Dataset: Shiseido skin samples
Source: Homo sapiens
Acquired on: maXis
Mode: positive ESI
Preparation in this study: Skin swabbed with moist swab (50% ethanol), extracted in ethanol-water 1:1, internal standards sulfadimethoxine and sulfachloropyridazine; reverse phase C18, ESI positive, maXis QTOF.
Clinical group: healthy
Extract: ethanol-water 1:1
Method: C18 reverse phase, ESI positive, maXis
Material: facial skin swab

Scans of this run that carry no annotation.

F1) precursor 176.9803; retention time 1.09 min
106.9856 20
113.9647 30
125.0014 26
130.9637 17
140.9597 40
144.1579 6
148.9097 6
157.9848 10
158.0089 51
158.0401 26
159.0372 30
159.9729 37
174.9720 21
176.9787 100

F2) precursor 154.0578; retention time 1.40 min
91.0531 19
106.9888 22
110.0287 39
123.0376 34
124.9719 18
125.0019 34
125.9719 40
128.0377 11
132.0423 31
136.0723 20
136.9522 21
148.9797 5
154.0574 100

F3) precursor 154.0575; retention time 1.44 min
106.9651 29
106.9917 21
115.8377 4
118.0292 30
123.1549 4
124.9879 14
125.0048 41
132.0454 24
133.9787 38
136.0708 17
138.0223 4
141.9911 22
144.0191 5
149.0209 15
154.0560 100

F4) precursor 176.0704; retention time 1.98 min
119.0384 6
120.9533 3
132.0447 10
135.9749 3
136.9913 4
138.9695 6
147.0473 4
147.9632 3
154.0590 39
155.0730 5
156.9656 11
157.9787 5
158.0022 5
158.9699 6
163.0311 3
167.0248 4
173.0007 3
176.0698 100

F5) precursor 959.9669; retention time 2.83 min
150.9815 2
250.0260 4
471.0309 6
558.2780 2
558.9527 2
578.2393 6
629.6044 6
723.1163 4
758.3226 7
785.7346 4
828.3032 6
833.6161 7
876.7482 2
908.6165 3
924.9212 2
957.2704 2
958.0052 4
959.9645 100

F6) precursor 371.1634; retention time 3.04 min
110.0716 10
133.0845 17
189.0392 11
207.0567 11
209.1479 16
215.0657 9
233.0713 11
251.0871 37
277.1064 22
294.8749 12
315.3548 14
331.1705 10
343.1001 11
348.1642 100
348.6623 43
349.1595 10
349.1930 10
355.9017 13

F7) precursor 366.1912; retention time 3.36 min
133.1319 100
173.0966 37
177.1705 74
181.0858 48
196.1403 44
202.9995 62
233.1323 74
241.1813 55
250.0416 51
251.1514 39
252.1548 43
255.9208 41
304.0584 57
321.2032 55
348.9042 52
350.9963 42
351.2472 55
358.8072 38

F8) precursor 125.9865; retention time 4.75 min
102.9701 16
107.9712 23
108.9948 38
120.9822 100

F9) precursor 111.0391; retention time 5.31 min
81.5213 100
90.0207 65
90.5222 74
98.5121 42
99.5320 98
111.0375 56

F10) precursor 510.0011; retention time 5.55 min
95.0856 35
99.0348 34
103.0769 44
147.1060 52
156.0726 31
161.1167 45
229.9878 39
249.9460 33
277.0973 41
321.1691 35
451.4932 56
457.7551 42
474.5190 34
498.4889 86
498.9918 60
507.1784 32
507.4980 100
507.9899 49

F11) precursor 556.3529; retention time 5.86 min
75.0444 20
117.0904 20
183.1710 26
199.0998 27
292.9026 23
293.2191 20
309.1542 37
334.8323 20
339.8471 24
343.9850 22
361.7880 25
386.7697 30
392.3640 21
423.8219 24
433.2092 22
500.4437 20
536.9537 19
556.3530 100

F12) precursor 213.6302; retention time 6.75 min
77.0413 24
91.0515 19
94.0797 19
97.0985 19
98.9748 17
121.1024 23
135.1158 40
138.1404 28
149.0116 100
164.9826 17
166.1004 20
167.0206 44
169.1594 25
185.0382 24
193.1176 70
200.9557 24
208.0479 24
211.1408 27

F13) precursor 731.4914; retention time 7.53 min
95.0844 4
139.1038 5
219.1328 5
301.1186 4
339.2320 4
341.1936 5
444.3711 4
474.7617 4
594.3011 5
628.7629 5
648.3522 4
683.3764 6
686.3915 5
722.9865 4
723.4285 4
728.9707 6
729.4946 7
731.4915 100

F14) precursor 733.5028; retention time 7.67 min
180.1094 2
241.2254 3
349.1642 2
350.8625 2
390.7354 2
408.2768 2
467.2589 2
512.3885 2
649.7186 2
661.7380 2
680.6866 2
729.5183 5
730.5037 3
730.5413 4
730.6069 2
731.4754 4
731.5110 3
733.5034 100

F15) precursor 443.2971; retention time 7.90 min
95.0875 4
175.1458 3
207.0572 5
229.1928 3
252.0810 3
268.1806 3
273.2315 3
277.0932 3
359.2096 3
360.8543 3
375.2097 3
429.0058 3
437.2270 3
440.7967 10
441.2920 5
441.3565 89
441.7901 4
443.2976 100

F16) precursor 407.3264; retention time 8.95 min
101.0597 18
184.8939 26
193.0833 4
208.9113 16
222.9052 26
256.1064 22
277.9881 4
334.2361 18
343.3836 4
343.6569 5
353.7583 4
380.8448 17
405.2384 16
405.3386 45
407.3290 100

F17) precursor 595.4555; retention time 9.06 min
184.8902 9
284.8541 9
315.0920 9
382.8993 9
385.2890 44
421.7669 8
427.3005 89
427.3413 9
428.3487 12
450.7979 9
500.8065 9
509.3820 9
528.8116 9
546.6918 10
563.4303 18
592.4568 8
592.4874 8
595.4544 100

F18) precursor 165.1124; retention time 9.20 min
125.0700 13
165.1091 100

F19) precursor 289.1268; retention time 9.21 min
174.1962 8
185.8858 36
222.9785 39
223.9076 68
225.1762 7
231.1642 30
242.9078 27
273.1970 51
289.1252 100

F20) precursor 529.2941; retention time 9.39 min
122.0116 2
142.9398 100
152.8625 2
156.8933 3
160.9477 9
176.8028 3
178.0931 3
218.9449 15
274.0071 2
343.8329 11
462.9048 6
511.2773 42
512.2831 12
513.2722 7
525.8865 3
527.0021 8
527.2482 7
529.2913 12

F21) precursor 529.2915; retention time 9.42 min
142.9126 8
142.9380 100
158.9196 7
160.9107 5
160.9488 16
208.8926 7
275.2388 9
292.8657 6
315.0115 17
418.9013 6
423.7979 6
437.1216 7
488.3629 10
511.2840 63
512.2852 22
513.2858 8
513.6215 9
529.2845 17

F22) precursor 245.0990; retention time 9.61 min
107.9643 25
115.8810 6
124.0853 65
158.9612 26
184.8851 24
201.1083 19
226.0444 25
245.1011 100

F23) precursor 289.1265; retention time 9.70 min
225.8272 4
241.9255 17
289.1234 100

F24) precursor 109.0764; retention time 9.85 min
109.0744 100

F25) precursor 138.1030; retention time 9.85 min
94.0448 17
138.1038 100

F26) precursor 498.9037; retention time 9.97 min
90.9769 11
123.0508 12
158.9645 17
224.9348 14
226.9495 100
283.9030 12
322.8703 21
354.8804 13
362.9263 49
390.8526 12
405.8249 14
412.8070 16
419.8819 14
424.3269 11
424.8578 12
433.8446 15
441.9938 15
465.8150 15
